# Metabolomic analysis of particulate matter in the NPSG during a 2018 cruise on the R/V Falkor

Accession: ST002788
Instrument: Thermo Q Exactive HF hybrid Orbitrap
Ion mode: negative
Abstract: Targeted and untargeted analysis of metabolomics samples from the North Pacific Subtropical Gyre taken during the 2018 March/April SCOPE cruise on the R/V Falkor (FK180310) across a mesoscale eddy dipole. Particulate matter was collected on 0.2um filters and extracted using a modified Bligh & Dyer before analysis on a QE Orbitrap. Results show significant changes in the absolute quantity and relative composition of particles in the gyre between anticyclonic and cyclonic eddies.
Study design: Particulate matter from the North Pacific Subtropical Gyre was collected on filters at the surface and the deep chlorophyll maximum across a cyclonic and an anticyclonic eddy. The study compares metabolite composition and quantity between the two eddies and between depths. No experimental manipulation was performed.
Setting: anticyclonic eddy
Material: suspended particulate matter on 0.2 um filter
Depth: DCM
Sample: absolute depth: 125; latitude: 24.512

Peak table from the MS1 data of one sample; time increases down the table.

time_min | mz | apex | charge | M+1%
17.01 | 202.073 | 1.7e5 | - | -
17.01 | 139.050 | 1.7e5 | - | -
17.01 | 190.073 | 1.6e5 | - | -
17.01 | 164.046 | 1.5e5 | - | -
17.01 | 120.019 | 1.4e5 | - | -
17.01 | 138.030 | 1.3e5 | - | -
17.01 | 152.046 | 1.2e5 | - | -
17.01 | 116.019 | 1.2e5 | - | -
17.01 | 94.029 | 1.2e5 | - | -
17.01 | 284.268 | 1.2e5 | - | -
17.04 | 61.003 | 2.1e5 | - | -
17.07 | 256.947 | 1.0e5 | - | -
17.08 | 144.056 | 2.4e5 | - | -
17.08 | 135.970 | 1.9e5 | - | -
17.08 | 89.013 | 1.8e5 | - | -
17.08 | 191.056 | 1.2e5 | - | -
17.10 | 61.027 | 2.8e5 | - | -
17.10 | 113.060 | 8.4e4 | - | -
17.10 | 273.135 | 8.2e4 | - | -
17.10 | 135.982 | 7.8e4 | - | -
17.11 | 133.984 | 5.6e5 | - | -
17.11 | 61.009 | 1.4e5 | - | -
17.11 | 289.130 | 1.2e5 | - | -
17.11 | 208.950 | 9.8e4 | - | -
17.13 | 102.988 | 3.9e5 | - | -
17.14 | 187.097 | 8.4e4 | - | -
17.17 | 103.039 | 8.9e4 | - | -
17.20 | 105.045 | 5.6e5 | - | -
17.20 | 82.040 | 4.5e5 | - | -
17.20 | 95.024 | 4.0e5 | - | -
17.20 | 124.051 | 3.7e5 | - | -
17.20 | 162.066 | 3.2e5 | - | -
17.20 | 147.067 | 2.6e5 | - | -
17.20 | 166.061 | 2.0e5 | - | -
17.20 | 94.963 | 1.3e5 | - | -
17.20 | 135.030 | 9.7e4 | - | -
17.22 | 92.024 | 7.0e5 | - | -
17.22 | 123.055 | 4.4e5 | - | -
17.22 | 159.067 | 4.3e5 | - | -
17.22 | 66.009 | 4.3e5 | - | -
17.22 | 110.035 | 4.0e5 | - | -
17.22 | 121.040 | 3.1e5 | - | -
17.22 | 97.040 | 2.8e5 | - | -
17.22 | 177.077 | 2.7e5 | - | -
17.22 | 137.035 | 2.3e5 | - | -
17.22 | 146.071 | 2.2e5 | - | -
17.22 | 116.024 | 2.1e5 | - | -
17.22 | 133.040 | 2.0e5 | - | -
17.22 | 216.089 | 2.0e5 | - | -
17.22 | 172.062 | 1.9e5 | - | -
17.22 | 94.029 | 1.8e5 | - | -
17.22 | 164.046 | 1.7e5 | - | -
17.22 | 120.019 | 1.6e5 | - | -
17.22 | 119.060 | 1.5e5 | - | -
17.22 | 173.082 | 1.5e5 | - | -
17.22 | 108.038 | 1.4e5 | - | -
17.22 | 203.092 | 1.4e5 | - | -
17.22 | 123.019 | 1.4e5 | - | -
17.22 | 210.078 | 1.2e5 | - | -
17.22 | 108.056 | 9.4e4 | - | -
17.22 | 200.094 | 9.3e4 | - | -
17.24 | 157.086 | 1.1e5 | - | -
17.25 | 130.040 | 6.2e5 | - | -
17.25 | 89.013 | 1.8e5 | - | -
17.25 | 135.055 | 1.5e5 | - | -
17.25 | 155.999 | 1.3e5 | - | -
17.25 | 174.067 | 1.3e5 | - | -
17.25 | 184.062 | 1.3e5 | - | -
17.25 | 164.082 | 1.2e5 | - | -
17.25 | 134.960 | 1.1e5 | - | -
17.25 | 147.030 | 1.1e5 | - | -
17.25 | 96.911 | 1.0e5 | - | -
17.28 | 60.974 | 1.9e5 | - | -
17.28 | 128.034 | 1.2e5 | - | -
17.30 | 61.036 | 1.9e5 | - | -
17.31 | 112.984 | 1.2e5 | - | -
17.31 | 272.924 | 1.1e5 | - | -
17.31 | 83.993 | 9.6e4 | - | -
17.31 | 225.004 | 8.7e4 | - | -
17.33 | 99.044 | 2.7e5 | - | -
17.33 | 238.892 | 1.3e5 | - | -
17.33 | 289.130 | 1.0e5 | - | -
17.34 | 138.019 | 8.9e4 | - | -
17.39 | 60.869 | 5.9e5 | - | -
17.39 | 134.960 | 1.3e5 | - | -
17.40 | 116.019 | 1.1e5 | - | -
17.42 | 134.071 | 1.4e5 | - | -
17.42 | 166.054 | 1.0e5 | - | -
17.45 | 61.027 | 2.2e5 | - | -
17.46 | 123.019 | 1.5e5 | - | -
17.46 | 178.061 | 1.1e5 | - | -
17.46 | 112.039 | 1.1e5 | - | -
17.48 | 190.974 | 5.1e5 | - | -
17.48 | 61.002 | 4.1e5 | - | -
17.48 | 108.019 | 4.0e5 | - | -
17.48 | 175.062 | 3.8e5 | - | -
17.48 | 138.066 | 3.5e5 | - | -
17.48 | 186.078 | 3.1e5 | - | -
17.48 | 202.073 | 2.4e5 | - | -
17.48 | 152.046 | 1.7e5 | - | -
17.48 | 191.056 | 1.6e5 | - | -
17.48 | 67.029 | 1.6e5 | - | -
17.48 | 150.030 | 1.6e5 | - | -
17.48 | 113.035 | 1.3e5 | - | -
17.48 | 110.043 | 1.2e5 | - | -
17.48 | 191.093 | 1.1e5 | - | -
17.49 | 60.870 | 5.1e5 | - | -
17.49 | 114.935 | 2.6e5 | - | -
17.49 | 61.027 | 2.5e5 | - | -
17.49 | 227.308 | 1.7e5 | - | -
17.49 | 98.035 | 1.1e5 | - | -
17.49 | 147.029 | 9.0e4 | - | -
17.51 | 117.055 | 8.3e4 | - | -
17.51 | 176.956 | 7.7e4 | - | -
17.52 | 60.974 | 1.4e5 | - | -
17.54 | 206.952 | 3.3e5 | - | -
17.57 | 118.040 | 6.3e5 | - | -
17.57 | 157.051 | 4.6e5 | - | -
17.57 | 107.024 | 4.6e5 | - | -
17.57 | 107.043 | 4.1e5 | - | -
17.57 | 90.009 | 3.4e5 | - | -
17.57 | 121.040 | 3.1e5 | - | -
17.57 | 61.010 | 2.1e5 | - | -
17.57 | 146.035 | 1.9e5 | - | -
17.57 | 116.024 | 1.9e5 | - | -
17.57 | 69.008 | 1.7e5 | - | -
17.57 | 120.019 | 1.6e5 | - | -
17.57 | 216.089 | 1.6e5 | - | -
17.57 | 190.073 | 1.5e5 | - | -
17.60 | 87.019 | 1.0e5 | - | -
17.63 | 60.869 | 5.8e5 | - | -
17.65 | 60.957 | 2.8e5 | - | -
17.65 | 97.065 | 1.3e5 | - | -
17.65 | 166.054 | 8.7e4 | - | -
17.66 | 61.036 | 2.4e5 | - | -
17.66 | 61.009 | 1.6e5 | - | -
17.66 | 60.976 | 1.6e5 | - | -
17.66 | 208.949 | 7.9e4 | - | -
17.68 | 100.039 | 1.2e5 | - | -
17.69 | 140.045 | 1.4e5 | - | -
17.69 | 139.050 | 1.3e5 | - | -
17.69 | 135.055 | 1.2e5 | - | -
17.69 | 217.108 | 9.9e4 | - | -
17.69 | 225.004 | 9.2e4 | - | -
17.69 | 147.029 | 8.8e4 | - | -
17.69 | 176.956 | 7.7e4 | - | -
17.69 | 261.913 | 7.4e4 | - | -
17.71 | 171.067 | 4.7e5 | - | -
17.71 | 130.040 | 4.3e5 | - | -
17.71 | 133.051 | 3.7e5 | - | -
17.75 | 348.870 | 1.3e5 | - | -
17.75 | 107.037 | 8.9e4 | - | -
17.77 | 61.027 | 2.3e5 | - | -
17.77 | 87.019 | 9.3e4 | - | -
17.78 | 160.979 | 1.3e5 | - | -
17.80 | 227.311 | 2.1e5 | - | -
17.80 | 135.982 | 1.1e5 | - | -
17.80 | 110.043 | 9.2e4 | - | -
17.81 | 191.975 | 1.9e5 | - | -
17.81 | 101.034 | 1.8e5 | - | -
17.81 | 105.959 | 1.5e5 | - | -
17.81 | 117.003 | 1.1e5 | - | -
17.81 | 60.016 | 9.8e4 | - | -
17.83 | 69.008 | 1.3e5 | - | -
17.84 | 72.008 | 9.6e4 | - | -
17.86 | 256.947 | 1.2e5 | - | -
17.87 | 61.008 | 1.2e5 | - | -
17.87 | 193.973 | 9.7e4 | - | -
17.89 | 60.967 | 6.1e5 | - | -
17.89 | 61.017 | 4.7e5 | - | -
17.89 | 60.978 | 1.3e5 | - | -
17.92 | 112.984 | 1.7e5 | - | -
17.94 | 61.009 | 1.2e5 | - | -
17.95 | 210.078 | 1.2e5 | - | -
17.97 | 150.959 | 1.6e5 | - | -
17.97 | 116.933 | 1.1e5 | - | -
17.97 | 272.925 | 9.2e4 | - | -
17.98 | 61.002 | 4.2e5 | - | -
18.01 | 60.974 | 1.9e5 | - | -
18.01 | 60.979 | 1.5e5 | - | -
18.01 | 116.019 | 1.3e5 | - | -
18.01 | 171.102 | 1.2e5 | - | -
18.04 | 160.979 | 1.4e5 | - | -
18.04 | 208.949 | 9.7e4 | - | -
18.09 | 121.051 | 7.1e5 | - | -
18.09 | 118.040 | 7.0e5 | - | -
18.09 | 107.024 | 6.7e5 | - | -
18.09 | 130.040 | 6.2e5 | - | -
18.09 | 171.067 | 6.0e5 | - | -
18.09 | 157.051 | 5.8e5 | - | -
18.09 | 65.997 | 5.2e5 | - | -
18.09 | 150.066 | 5.0e5 | - | -
18.09 | 133.051 | 4.7e5 | - | -
18.09 | 175.062 | 4.3e5 | - | -
18.09 | 93.008 | 4.1e5 | - | -
18.09 | 189.078 | 3.9e5 | - | -
18.09 | 187.062 | 3.6e5 | - | -
18.09 | 125.035 | 3.5e5 | - | -
18.09 | 90.009 | 3.3e5 | - | -
18.09 | 161.046 | 2.5e5 | - | -
18.09 | 216.089 | 2.4e5 | - | -
18.09 | 119.024 | 2.3e5 | - | -
18.09 | 113.034 | 2.3e5 | - | -
18.09 | 190.073 | 2.3e5 | - | -
18.09 | 133.040 | 2.2e5 | - | -
18.09 | 146.071 | 2.2e5 | - | -
18.09 | 94.004 | 2.1e5 | - | -
18.09 | 152.046 | 2.0e5 | - | -
18.09 | 134.071 | 2.0e5 | - | -
18.09 | 173.082 | 1.8e5 | - | -
18.09 | 116.024 | 1.7e5 | - | -
18.09 | 135.055 | 1.6e5 | - | -
18.09 | 147.029 | 1.6e5 | - | -
18.09 | 96.911 | 1.5e5 | - | -
18.09 | 166.061 | 1.5e5 | - | -
18.09 | 140.046 | 1.3e5 | - | -
18.09 | 138.030 | 1.3e5 | - | -
18.09 | 120.019 | 1.1e5 | - | -
18.09 | 213.149 | 1.1e5 | - | -
18.09 | 108.055 | 1.0e5 | - | -
18.10 | 83.993 | 1.2e5 | - | -
18.10 | 72.008 | 1.1e5 | - | -
18.12 | 155.999 | 1.3e5 | - | -
18.13 | 61.115 | 6.9e5 | - | -
18.13 | 60.869 | 6.6e5 | - | -
18.13 | 98.966 | 3.1e5 | - | -
18.13 | 136.939 | 9.4e4 | - | -
18.15 | 97.065 | 1.1e5 | - | -
18.16 | 66.009 | 6.4e5 | - | -
18.16 | 61.027 | 2.4e5 | - | -
18.16 | 185.082 | 1.7e5 | - | -
18.16 | 150.030 | 1.3e5 | - | -
18.16 | 179.057 | 8.4e4 | - | -
18.18 | 60.869 | 4.8e5 | - | -
18.18 | 157.086 | 1.1e5 | - | -
18.19 | 227.307 | 2.1e5 | - | -
18.19 | 117.003 | 1.1e5 | - | -
18.21 | 61.010 | 1.5e5 | - | -
18.29 | 60.869 | 4.6e5 | - | -
18.29 | 61.010 | 1.4e5 | - | -
18.30 | 157.086 | 8.8e4 | - | -
18.32 | 94.992 | 1.3e5 | - | -
18.33 | 83.049 | 8.7e4 | - | -
18.33 | 116.019 | 8.4e4 | - | -
18.35 | 115.039 | 3.1e5 | - | -
18.35 | 69.008 | 2.0e5 | - | -
18.35 | 348.869 | 9.5e4 | - | -
18.35 | 180.958 | 9.0e4 | - | -
18.36 | 227.310 | 1.8e5 | - | -
18.38 | 213.149 | 9.9e4 | - | -
18.39 | 60.957 | 2.9e5 | - | -
18.42 | 131.035 | 6.3e5 | - | -
18.42 | 102.988 | 4.5e5 | - | -
18.42 | 104.985 | 1.1e5 | - | -
18.42 | 196.063 | 7.8e4 | - | -
18.44 | 61.009 | 1.8e5 | - | -
18.44 | 137.940 | 1.2e5 | - | -
18.45 | 256.947 | 1.4e5 | - | -
18.45 | 187.097 | 8.3e4 | - | -
18.47 | 118.040 | 5.1e5 | - | -
18.47 | 110.035 | 4.7e5 | - | -
18.47 | 97.040 | 3.5e5 | - | -
18.47 | 111.055 | 3.2e5 | - | -
18.47 | 123.019 | 2.0e5 | - | -
18.47 | 94.004 | 1.8e5 | - | -
18.47 | 138.030 | 1.7e5 | - | -
18.47 | 127.050 | 1.6e5 | - | -
18.47 | 96.056 | 1.6e5 | - | -
18.47 | 150.030 | 1.6e5 | - | -
18.47 | 191.057 | 1.5e5 | - | -
18.47 | 84.019 | 1.5e5 | - | -
18.47 | 158.046 | 1.4e5 | - | -
18.47 | 178.062 | 1.4e5 | - | -
18.47 | 174.066 | 1.4e5 | - | -
18.47 | 89.013 | 1.3e5 | - | -
18.47 | 133.059 | 1.2e5 | - | -
18.47 | 165.077 | 1.1e5 | - | -
18.47 | 191.093 | 1.0e5 | - | -
18.48 | 122.035 | 7.2e5 | - | -
18.48 | 107.024 | 5.6e5 | - | -
18.48 | 130.040 | 5.1e5 | - | -
18.48 | 150.066 | 4.6e5 | - | -
18.48 | 171.067 | 4.6e5 | - | -
18.48 | 82.040 | 4.3e5 | - | -
18.48 | 108.019 | 3.8e5 | - | -
18.48 | 125.035 | 3.2e5 | - | -
18.48 | 162.067 | 3.2e5 | - | -
18.48 | 138.066 | 2.8e5 | - | -
18.48 | 93.008 | 2.8e5 | - | -
18.48 | 177.077 | 2.4e5 | - | -
18.48 | 116.024 | 2.0e5 | - | -
18.48 | 69.008 | 2.0e5 | - | -
18.48 | 96.008 | 1.9e5 | - | -
18.48 | 216.089 | 1.9e5 | - | -
18.48 | 94.029 | 1.6e5 | - | -
18.48 | 120.019 | 1.5e5 | - | -
18.48 | 139.050 | 1.4e5 | - | -
18.48 | 72.992 | 1.2e5 | - | -
18.48 | 134.071 | 1.1e5 | - | -
18.50 | 60.974 | 2.0e5 | - | -
18.50 | 61.009 | 1.8e5 | - | -
18.50 | 134.960 | 1.3e5 | - | -
18.51 | 61.027 | 2.1e5 | - | -
18.51 | 149.962 | 1.5e5 | - | -
18.51 | 129.018 | 1.3e5 | - | -
18.51 | 116.933 | 1.1e5 | - | -
18.53 | 103.039 | 1.4e5 | - | -
18.54 | 94.913 | 1.3e5 | - | -
18.56 | 107.036 | 6.5e5 | - | -
18.56 | 61.027 | 2.5e5 | - | -
18.56 | 155.070 | 1.0e5 | - | -
18.59 | 60.869 | 5.3e5 | - | -
18.60 | 96.911 | 1.2e5 | - | -
18.60 | 155.999 | 8.9e4 | - | -
18.62 | 215.092 | 1.5e5 | - | -
18.62 | 60.975 | 1.4e5 | - | -
18.62 | 158.007 | 1.4e5 | - | -
18.65 | 160.062 | 8.9e4 | - | -
18.68 | 135.982 | 8.7e4 | - | -
18.68 | 187.097 | 8.1e4 | - | -
18.70 | 60.957 | 3.2e5 | - | -
18.70 | 157.086 | 1.2e5 | - | -
18.70 | 188.954 | 8.4e4 | - | -
18.71 | 289.129 | 8.7e4 | - | -
18.74 | 60.869 | 6.8e5 | - | -
18.74 | 84.019 | 1.1e5 | - | -
18.74 | 117.055 | 9.0e4 | - | -
18.74 | 151.050 | 8.0e4 | - | -
18.76 | 123.019 | 1.5e5 | - | -
18.76 | 228.089 | 1.2e5 | - | -
18.76 | 184.062 | 1.2e5 | - | -
18.76 | 103.039 | 1.1e5 | - | -
18.76 | 191.057 | 1.1e5 | - | -
18.76 | 72.992 | 1.1e5 | - | -
18.76 | 116.019 | 1.0e5 | - | -
18.76 | 135.030 | 9.3e4 | - | -
18.76 | 210.078 | 9.1e4 | - | -
18.77 | 61.036 | 2.1e5 | - | -
18.79 | 198.956 | 1.3e5 | - | -
18.79 | 129.018 | 9.8e4 | - | -
18.79 | 162.030 | 8.4e4 | - | -
18.82 | 118.040 | 6.0e5 | - | -
18.82 | 198.078 | 2.0e5 | - | -
18.82 | 89.013 | 1.7e5 | - | -
18.82 | 165.077 | 1.1e5 | - | -
18.82 | 225.089 | 9.8e4 | - | -
18.82 | 135.067 | 8.1e4 | - | -
18.83 | 105.959 | 1.2e5 | - | -
18.83 | 155.999 | 9.6e4 | - | -
18.85 | 147.067 | 3.1e5 | - | -
18.85 | 277.130 | 1.2e5 | - | -
18.85 | 83.993 | 1.0e5 | - | -
18.85 | 179.057 | 9.9e4 | - | -
18.85 | 188.954 | 9.6e4 | - | -
18.88 | 85.028 | 1.1e5 | - | -
18.88 | 98.035 | 1.1e5 | - | -
18.88 | 255.100 | 1.1e5 | - | -
18.89 | 227.305 | 2.0e5 | - | -
18.89 | 134.960 | 1.0e5 | - | -
18.89 | 104.985 | 8.0e4 | - | -
18.91 | 100.039 | 1.3e5 | - | -
18.91 | 94.004 | 1.2e5 | - | -
18.91 | 108.039 | 1.2e5 | - | -
18.91 | 117.003 | 1.0e5 | - | -
18.92 | 199.062 | 1.3e5 | - | -
18.92 | 165.077 | 1.2e5 | - | -
18.92 | 119.060 | 1.0e5 | - | -
18.92 | 188.057 | 9.8e4 | - | -
18.92 | 284.268 | 9.1e4 | - | -
18.96 | 61.002 | 7.0e5 | - | -
18.96 | 108.055 | 1.7e5 | - | -
18.96 | 214.933 | 1.4e5 | - | -
18.96 | 158.046 | 1.2e5 | - | -
18.96 | 100.003 | 8.7e4 | - | -
18.97 | 184.007 | 1.1e5 | - | -
19.00 | 228.089 | 1.1e5 | - | -
19.00 | 174.067 | 9.3e4 | - | -
19.02 | 256.947 | 1.5e5 | - | -
19.02 | 96.056 | 1.3e5 | - | -
19.03 | 60.869 | 6.2e5 | - | -
19.03 | 190.073 | 1.6e5 | - | -
19.03 | 133.059 | 1.2e5 | - | -
19.05 | 137.046 | 1.6e5 | - | -
19.05 | 110.024 | 1.2e5 | - | -
19.05 | 191.093 | 9.1e4 | - | -
19.06 | 72.008 | 1.3e5 | - | -
19.08 | 227.309 | 2.0e5 | - | -
19.09 | 157.086 | 1.1e5 | - | -
19.12 | 102.988 | 4.0e5 | - | -
19.12 | 127.039 | 1.9e5 | - | -
19.12 | 272.925 | 1.0e5 | - | -
19.12 | 346.872 | 8.9e4 | - | -
19.14 | 160.979 | 1.3e5 | - | -
19.18 | 60.870 | 6.2e5 | - | -
19.18 | 95.979 | 1.4e5 | - | -
19.18 | 63.999 | 1.4e5 | - | -
19.20 | 116.019 | 1.1e5 | - | -
19.20 | 155.071 | 9.0e4 | - | -
19.21 | 60.967 | 4.4e5 | - | -
19.21 | 76.987 | 2.4e5 | - | -
